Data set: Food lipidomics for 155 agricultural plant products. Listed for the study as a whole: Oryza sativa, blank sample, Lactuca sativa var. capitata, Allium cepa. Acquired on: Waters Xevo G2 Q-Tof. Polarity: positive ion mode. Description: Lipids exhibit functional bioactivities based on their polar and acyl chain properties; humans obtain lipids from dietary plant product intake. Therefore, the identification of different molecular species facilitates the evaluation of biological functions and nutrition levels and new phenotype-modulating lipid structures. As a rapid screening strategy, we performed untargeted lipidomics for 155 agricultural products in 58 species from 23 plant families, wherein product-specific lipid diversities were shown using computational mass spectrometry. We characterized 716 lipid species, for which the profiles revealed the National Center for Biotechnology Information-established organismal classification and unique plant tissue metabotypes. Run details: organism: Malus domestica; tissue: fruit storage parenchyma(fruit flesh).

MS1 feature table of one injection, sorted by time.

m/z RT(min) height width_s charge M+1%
267.162 0.31 3.9e2 5 - -
229.125 0.31 3.4e2 5 - -
227.128 0.31 3.2e2 5 - -
199.098 0.31 2.6e2 7 - -
307.158 0.31 2.5e2 3 - -
152.073 0.31 2.2e2 5 - -
179.036 0.31 2.1e2 5 - -
183.140 0.31 2.1e2 4 - -
251.164 0.33 6.1e2 8 - -
147.044 0.33 4.0e2 8 - -
207.156 0.33 3.4e2 2 - -
165.129 0.33 2.3e2 5 - -
249.149 0.34 4.8e2 7 - -
187.131 0.34 4.2e2 5 - -
151.111 0.34 3.2e2 5 - -
148.064 0.34 2.8e2 8 - -
199.142 0.34 2.7e2 4 - -
129.094 0.34 5.3e2 1 - -
127.111 0.34 3.9e2 2 - -
147.938 0.34 3.3e2 6 - -
209.157 0.35 5.9e2 3 - -
247.134 0.35 5.0e2 2 - -
155.104 0.35 4.1e2 8 - -
221.156 0.35 4.1e2 3 - -
361.096 0.35 3.2e2 7 - -
198.149 0.35 2.9e2 1 - -
206.067 0.35 2.6e2 3 - -
227.163 0.35 5.1e2 3 - -
165.047 0.35 3.6e2 2 - -
127.075 0.35 3.2e2 7 - -
255.197 0.35 2.4e2 3 - -
226.188 0.36 4.3e2 2 - -
163.135 0.36 3.9e2 2 - -
201.161 0.36 3.3e2 2 - -
155.108 0.36 3.2e2 11 - -
143.107 0.36 6.7e2 5 - -
195.134 0.36 4.7e2 2 - -
233.157 0.36 3.2e2 7 - -
207.159 0.36 3.2e2 2 - -
193.157 0.36 2.9e2 2 - -
187.144 0.36 2.3e2 1 - -
130.051 0.36 2.1e2 1 - -
275.091 0.36 4.9e2 1 - -
169.121 0.36 3.1e2 4 - -
188.961 0.37 5.1e2 3 - -
128.112 0.37 2.6e2 2 - -
244.189 0.37 2.3e2 2 - -
237.186 0.37 5.2e2 2 - -
197.117 0.37 3.4e2 2 - -
356.108 0.37 3.1e2 3 - -
157.091 0.37 2.2e2 2 - -
144.983 0.37 2.2e2 2 - -
223.169 0.38 4.1e2 1 - -
163.131 0.38 3.6e2 4 - -
247.129 0.38 3.7e2 2 - -
164.042 0.38 3.1e2 1 - -
145.050 0.38 2.9e2 2 - -
195.137 0.38 2.3e2 2 - -
199.169 0.38 2.1e2 2 - -
182.985 0.39 4.7e2 1 - -
203.057 0.39 3.3e2 1 - -
163.076 0.39 2.3e2 2 - -
149.022 0.39 4.7e2 2 - -
201.167 0.40 2.2e2 3 - -
143.110 0.41 3.7e2 1 - -
207.157 0.43 2.1e2 3 - -
197.004 0.43 6.6e2 2 - -
144.984 0.43 6.0e2 2 - -
291.095 0.43 6.7e2 3 - -
155.972 0.43 3.3e2 7 - -
207.171 0.44 3.7e2 1 - -
125.097 0.44 2.5e2 3 - -
149.025 0.44 2.5e2 4 - -
267.157 0.44 2.3e2 2 - -
143.101 0.44 2.3e2 1 - -
169.134 0.44 2.0e2 3 - -
205.142 0.45 3.5e2 2 - -
203.054 0.45 2.2e2 2 - -
182.980 0.46 2.2e2 1 - -
273.091 0.46 5.3e2 1 - -
144.981 0.46 4.0e2 1 - -
235.165 0.46 3.7e2 2 - -
251.192 0.46 2.8e2 2 - -
199.169 0.46 2.2e2 2 - -
159.118 0.46 2.2e2 2 - -
164.042 0.46 2.1e2 2 - -
219.175 0.47 3.9e2 3 - -
235.171 0.47 3.0e2 2 - -
157.095 0.47 2.6e2 2 - -
182.986 0.47 4.0e2 4 - -
149.022 0.47 2.6e2 1 - -
197.008 0.48 3.9e2 2 - -
226.185 0.48 2.2e2 2 - -
146.980 0.48 2.7e2 3 - -
237.185 0.48 2.5e2 3 - -
241.211 0.48 2.4e2 3 - -
170.129 0.49 6.8e2 4 - -
183.140 0.49 4.1e2 1 - -
228.197 0.49 4.0e2 5 - -
207.166 0.50 2.7e2 1 - -
291.101 0.51 7.6e2 2 - -
188.958 0.51 6.6e2 12 - -
169.135 0.51 2.6e2 3 - -
355.106 0.51 5.1e2 3 - -
267.193 0.51 4.9e2 2 - -
128.105 0.51 2.2e2 2 - -
219.172 0.52 3.8e2 3 - -
144.986 0.52 3.1e2 2 - -
129.105 0.52 3.0e2 3 - -
177.055 0.52 2.0e2 3 - -
149.937 0.53 2.2e2 2 - -
147.935 0.53 5.6e2 4 - -
158.158 0.53 3.7e2 2 - -
155.969 0.53 3.1e2 1 - -
144.983 0.54 5.1e2 2 - -
143.113 0.55 2.2e2 2 - -
128.108 0.55 2.4e2 3 - -
219.176 0.55 3.6e2 2 - -
149.025 0.55 3.0e2 2 - -
155.975 0.56 3.6e2 1 - -
158.152 0.56 2.1e2 3 - -
235.170 0.57 2.6e2 2 - -
157.008 0.57 2.5e2 2 - -
291.112 0.57 2.1e2 1 - -
173.154 0.58 2.7e2 3 - -
169.132 0.58 2.6e2 2 - -
157.013 0.59 2.9e2 5 - -
188.956 0.60 6.9e2 2 - -
111.092 0.60 2.0e2 2 - -
182.986 0.60 3.1e2 4 - -
171.145 0.61 5.0e2 3 - -
197.000 0.61 6.0e2 6 - -
291.095 0.62 2.4e2 1 - -
229.975 0.62 2.2e2 5 - -
188.960 0.63 7.4e2 4 - -
355.101 0.63 2.9e2 2 - -
204.135 0.63 2.2e2 2 - -
149.934 0.63 6.5e2 5 - -
155.975 0.64 2.8e2 2 - -
146.984 0.64 2.5e2 3 - -
129.103 0.65 2.4e2 3 - -
190.958 0.65 7.1e2 6 - -
169.132 0.65 2.4e2 2 - -
155.111 0.66 2.5e2 2 - -
391.278 0.67 2.3e2 4 - -
197.002 0.67 6.6e2 4 - -
171.102 0.67 2.6e2 2 - -
170.129 0.68 6.4e2 5 - -
355.105 0.69 4.0e2 2 - -
182.993 0.69 2.7e2 3 - -
532.311 0.70 2.8e2 2 - -
225.193 0.70 2.3e2 2 - -
153.129 0.70 2.4e2 1 - -
149.026 0.71 4.4e2 2 - -
155.976 0.72 4.4e2 10 - -
182.985 0.72 3.6e2 6 - -
169.137 0.73 3.6e2 2 - -
155.973 0.73 2.8e2 2 - -
149.022 0.75 3.0e2 2 - -
163.044 0.76 3.9e2 2 - -
146.983 0.76 3.3e2 2 - -
355.095 0.76 4.5e2 1 - -
288.289 0.76 5.9e2 3 - -
139.117 0.76 4.0e2 1 - -
147.925 0.77 5.4e2 2 - -
267.181 0.77 4.5e2 2 - -
207.158 0.77 3.4e2 2 - -
197.008 0.78 3.3e2 2 - -
267.188 0.79 6.6e2 3 - -
149.024 0.80 2.7e2 4 - -
269.203 0.80 2.7e2 2 - -
268.187 0.80 4.1e2 2 - -
199.169 0.81 3.6e2 3 - -
229.977 0.81 3.0e2 3 - -
182.988 0.81 3.9e2 5 - -
149.934 0.83 6.8e2 2 - -
190.958 0.83 6.5e2 7 - -
163.035 0.83 2.6e2 2 - -
199.166 0.83 2.6e2 1 - -
157.012 0.83 2.4e2 1 - -
197.002 0.84 5.8e2 6 - -
230.254 0.84 2.5e2 3 - -
391.290 0.85 2.9e2 1 - -
163.043 0.85 3.2e2 3 - -
183.145 0.85 2.6e2 1 - -
169.135 0.88 6.7e2 1 - -
135.114 0.89 3.0e2 1 - -
146.981 0.89 2.1e2 2 - -
128.106 0.90 2.5e2 2 - -
129.103 0.91 2.5e2 3 - -
188.956 0.91 6.1e2 4 - -
171.147 0.92 5.1e2 3 - -
197.037 0.92 2.9e2 2 - -
227.172 0.92 2.4e2 2 - -
149.023 0.92 3.2e2 2 - -
229.976 0.92 2.0e2 2 - -
155.974 0.93 3.6e2 2 - -
295.212 0.93 2.1e2 3 - -
215.024 0.94 2.6e2 2 - -
144.983 0.95 4.0e2 5 - -
